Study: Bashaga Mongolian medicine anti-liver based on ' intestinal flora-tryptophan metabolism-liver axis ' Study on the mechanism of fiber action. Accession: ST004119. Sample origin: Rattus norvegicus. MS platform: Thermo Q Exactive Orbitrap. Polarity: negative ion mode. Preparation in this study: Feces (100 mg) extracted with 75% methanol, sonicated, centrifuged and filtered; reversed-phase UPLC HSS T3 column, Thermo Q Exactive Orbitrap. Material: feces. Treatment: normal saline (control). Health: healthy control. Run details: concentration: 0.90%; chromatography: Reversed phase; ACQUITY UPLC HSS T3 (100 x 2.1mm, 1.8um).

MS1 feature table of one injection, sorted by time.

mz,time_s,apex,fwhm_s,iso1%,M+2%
134.9206,691,6.2e4,6,-,-
238.8151,691,5.0e4,28,-,-
603.4634,691,4.1e4,32,-,-
132.9197,691,2.7e4,28,-,-
396.1460,693,4.6e5,32,-,-
226.8298,693,3.8e5,83,-,-
218.8244,693,2.7e5,43,-,-
481.1239,693,1.7e5,32,31,-
177.9077,693,1.0e5,51,-,-
297.7332,693,6.9e4,13,-,-
202.9283,693,5.9e4,38,-,-
216.9442,693,5.7e4,38,-,-
227.8300,693,5.2e4,21,-,-
204.9314,693,5.0e4,58,-,-
362.7143,693,2.9e4,15,-,-
157.8616,693,2.7e4,28,-,-
117.9303,693,2.1e4,15,-,-
626.7929,695,8.8e4,13,-,-
131.0351,695,7.4e4,9,-,-
268.7790,695,5.8e4,28,-,-
372.8612,695,2.1e4,17,-,-
266.9845,695,2.1e4,26,-,-
171.0303,695,2.0e4,13,-,-
198.8637,697,2.7e5,32,-,-
295.9226,697,4.8e4,17,-,-
371.9037,697,4.5e4,15,-,-
482.7914,697,4.0e4,21,-,-
315.8787,697,2.5e4,26,-,-
526.9116,699,1.3e5,75,-,-
593.4780,699,1.2e5,15,49,-
651.0780,699,9.8e4,23,-,-
736.0559,699,6.9e4,26,-,-
397.8135,699,6.3e4,26,-,-
224.8264,699,5.5e4,28,-,-
256.7909,699,5.1e4,21,-,-
257.7882,699,4.6e4,11,-,-
351.9623,699,2.6e4,17,-,-
578.7464,699,2.2e4,13,-,-
253.7936,702,3.2e5,30,21,55
566.1009,702,1.3e5,34,-,-
594.9675,702,1.0e5,8,-,-
596.9644,702,7.9e4,11,-,-
604.2175,702,6.3e4,11,-,-
582.2346,702,5.5e4,8,-,-
456.8821,702,4.6e4,15,-,-
471.2668,702,2.6e4,19,-,-
165.0146,702,2.3e4,8,-,-
356.9564,704,2.1e5,77,-,-
441.9339,704,1.9e5,75,-,-
410.1617,704,5.8e4,21,-,-
173.9253,704,5.8e4,26,-,-
679.3512,704,4.8e4,11,-,-
495.3150,704,4.7e4,13,-,-
258.9431,704,2.2e4,28,-,-
183.0099,704,1.8e4,19,-,-
397.3323,706,3.9e5,9,28,-
519.2414,706,1.5e5,21,35,-
485.2827,706,1.0e5,32,25,-
614.9523,706,9.7e4,19,-,-
479.3200,706,5.1e4,28,-,-
129.0181,706,4.9e4,26,-,-
524.8688,706,2.3e4,9,-,-
904.8534,708,1.6e5,11,-,-
906.8507,708,1.4e5,9,-,-
334.9745,708,8.0e4,53,-,-
449.3636,708,7.1e4,9,-,-
145.9177,708,6.6e4,23,-,-
573.4521,708,4.6e4,26,-,-
567.7681,708,4.1e4,19,-,-
259.9502,710,7.8e4,13,-,-
137.8907,712,4.6e5,15,-,-
523.2730,712,2.1e5,6,-,-
118.9255,712,1.7e5,9,-,-
221.8741,712,1.7e5,23,-,-
163.9110,712,1.4e5,45,-,-
346.9303,712,1.3e5,36,-,-
248.9215,712,1.3e5,70,-,-
615.2447,712,1.1e5,11,-,-
560.9211,712,7.8e4,13,-,-
587.2134,712,7.1e4,17,-,-
161.8837,712,7.0e4,11,-,-
200.9540,712,6.9e4,11,-,-
244.9032,712,6.6e4,53,-,-
180.8897,712,3.4e4,32,-,-
119.0238,712,2.4e4,15,-,-
155.0352,712,2.2e4,23,-,-
117.0186,712,2.1e4,21,-,-
101.9796,712,2.1e4,30,-,-
122.0348,712,1.7e4,26,-,-
366.9399,714,3.4e5,17,-,-
558.9242,714,2.4e5,19,-,-
159.9182,714,2.1e5,47,-,-
186.9050,714,1.6e5,24,-,-
243.9118,714,1.2e5,23,-,-
159.8858,714,1.2e5,34,-,-
611.8887,714,1.1e5,28,-,-
368.9369,714,1.1e5,17,-,-
223.8721,714,1.0e5,23,-,-
241.8988,714,9.6e4,13,-,-
251.0002,714,9.5e4,36,-,-
147.9619,714,9.3e4,45,-,-
265.9454,714,7.8e4,8,-,-
173.9647,714,7.5e4,19,-,-
417.8727,714,6.6e4,51,-,-
236.9354,714,6.5e4,11,-,-
218.9007,714,4.6e4,15,-,-
523.3099,714,2.9e4,24,-,-
145.0505,714,2.4e4,41,-,-
232.8806,714,1.8e4,28,-,-
525.3251,716,1.3e5,13,51,-
146.9587,716,7.8e4,45,-,-
146.9711,716,7.2e4,13,-,-
195.9969,716,6.1e4,11,-,-
231.8991,716,4.2e4,17,-,-
237.0613,716,2.5e4,34,-,-
252.9273,716,1.9e4,13,-,-
183.9336,716,1.6e4,21,-,-
144.0192,719,6.6e4,15,-,-
200.8855,719,6.6e4,26,-,-
163.9075,719,5.4e4,13,-,-
136.8620,719,2.6e4,13,-,-
167.9309,719,2.2e4,24,-,-
244.8965,721,3.6e5,56,-,-
249.8917,721,2.8e5,54,-,-
566.2764,721,1.5e5,17,12,-
160.0240,721,1.3e5,28,-,-
250.8916,721,1.1e5,45,-,-
199.9011,721,1.0e5,58,-,-
198.9036,721,8.3e4,26,-,-
502.8503,721,8.0e4,49,-,-
348.9259,721,5.0e4,24,-,-
123.9009,721,2.8e4,47,-,-
280.9394,721,2.4e4,21,-,-
821.2080,721,2.1e4,13,-,-
353.2003,723,3.8e5,11,14,-
126.9038,723,3.3e5,92,-,-
197.9057,723,2.4e5,53,-,-
243.8888,723,1.7e5,26,-,-
505.2629,723,1.3e5,11,-,-
554.8633,723,1.1e5,73,-,-
552.8977,723,8.6e4,43,-,-
193.0863,723,8.3e4,26,-,-
328.0523,723,7.3e4,36,-,-
996.7392,723,6.3e4,21,-,-
239.9447,723,6.2e4,17,-,-
724.8180,723,5.8e4,30,-,-
438.1779,723,5.2e4,6,-,-
180.9995,723,5.1e4,13,-,-
240.9018,723,4.1e4,23,-,-
124.9538,723,2.4e4,30,-,-
118.0398,723,1.7e4,19,-,-
651.2539,725,5.0e4,24,-,-
195.9053,725,4.8e4,21,-,-
235.9516,725,1.7e4,24,-,-
517.2263,727,1.8e5,11,-,-
511.2733,727,9.4e4,17,22,-
696.8656,727,7.3e4,41,-,-
672.8051,727,6.9e4,15,-,-
587.8273,727,6.3e4,24,-,-
146.0349,727,5.8e4,24,-,-
560.8586,727,5.6e4,36,-,-
233.9475,727,4.0e4,15,-,-
322.8939,727,4.0e4,36,-,-
736.2302,727,3.9e4,19,-,-
283.9348,727,3.8e4,47,-,-
244.0010,727,3.7e4,32,-,-
214.9285,727,3.7e4,17,-,-
147.0127,727,1.9e4,21,-,-
213.8187,727,1.8e4,19,-,-
741.8087,729,3.3e5,56,-,-
911.7629,729,1.3e5,58,-,-
475.8811,729,6.9e4,28,-,-
297.9653,729,6.4e4,32,-,-
360.7146,729,6.1e4,34,-,-
535.8578,729,5.8e4,26,-,-
397.1684,729,4.9e4,13,-,-
133.9985,729,4.4e4,34,-,-
211.0256,729,3.1e4,56,-,-
894.7705,729,2.7e4,26,-,-
167.0353,729,1.9e4,24,-,-
866.8198,729,1.8e4,11,-,-
390.9036,731,7.3e4,32,-,-
382.9426,731,4.4e4,9,-,-
207.9140,731,4.2e4,26,-,-
668.4736,731,2.1e4,11,-,-
191.1070,731,1.5e4,13,-,-
140.0243,734,6.6e4,43,-,-
781.8424,734,5.8e4,28,-,-
573.8578,734,5.7e4,22,-,-
450.8803,734,5.6e4,30,-,-
488.8806,734,5.2e4,19,-,-
194.0102,734,3.3e4,34,-,-
187.9080,734,3.1e4,17,-,-
190.9371,734,2.8e4,17,-,-
220.9481,736,2.4e5,45,-,-
826.7858,736,2.1e5,58,-,-
150.9905,736,6.6e4,28,-,-
511.3095,736,5.9e4,19,-,-
303.8836,736,5.7e4,24,-,-
403.9029,736,5.3e4,32,-,-
